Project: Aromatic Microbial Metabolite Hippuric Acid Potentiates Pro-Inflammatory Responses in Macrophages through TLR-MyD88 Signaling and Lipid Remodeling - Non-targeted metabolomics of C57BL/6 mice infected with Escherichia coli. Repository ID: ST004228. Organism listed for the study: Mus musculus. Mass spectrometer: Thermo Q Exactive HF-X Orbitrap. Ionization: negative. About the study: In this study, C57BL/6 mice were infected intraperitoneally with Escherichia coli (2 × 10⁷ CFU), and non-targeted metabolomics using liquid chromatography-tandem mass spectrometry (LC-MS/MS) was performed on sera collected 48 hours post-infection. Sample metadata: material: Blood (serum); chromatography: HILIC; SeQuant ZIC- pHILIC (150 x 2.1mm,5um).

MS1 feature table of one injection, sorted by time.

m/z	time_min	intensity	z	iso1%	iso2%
199.134	1.43	2.3e5	-	-	-
241.145	1.43	1.8e5	-	-	-
298.047	1.43	1.3e5	-	-	-
273.135	1.43	1.2e5	-	-	-
299.044	1.43	1.1e5	-	-	-
225.186	1.43	8.9e4	-	-	-
374.245	1.45	3.2e6	1	20	-
89.024	1.45	1.8e6	-	-	-
435.250	1.45	1.6e6	1	24	4
173.118	1.45	3.7e5	-	-	-
279.233	1.45	1.9e5	-	-	-
315.076	1.45	1.7e5	-	-	-
157.127	1.45	1.0e5	-	-	-
257.176	1.45	9.4e4	-	-	-
85.030	1.47	9.2e5	-	-	-
282.280	1.47	1.6e5	-	-	-
255.225	1.47	1.3e5	-	-	-
206.163	1.47	1.0e5	-	-	-
239.060	1.49	3.1e6	1	6	10
240.059	1.49	4.4e5	-	-	-
225.025	1.49	2.2e5	-	-	-
269.140	1.49	1.1e5	-	-	-
299.223	1.49	9.6e4	-	-	-
297.171	1.51	9.1e4	-	-	-
300.026	1.52	1.3e5	-	-	-
229.108	1.52	1.2e5	-	-	-
239.129	1.52	1.1e5	-	-	-
301.023	1.52	1.0e5	-	-	-
174.957	1.52	9.5e4	-	-	-
129.092	1.54	4.2e6	-	-	-
299.027	1.54	7.4e5	-	-	-
197.118	1.54	1.2e5	-	-	-
242.176	1.56	3.2e5	-	-	-
301.166	1.56	1.9e5	-	-	-
165.041	1.58	4.6e6	-	-	-
166.041	1.58	4.0e5	-	-	-
213.113	1.60	1.4e5	-	-	-
223.134	1.60	9.4e4	-	-	-
219.176	1.62	5.1e6	-	-	-
205.160	1.62	6.2e5	-	-	-
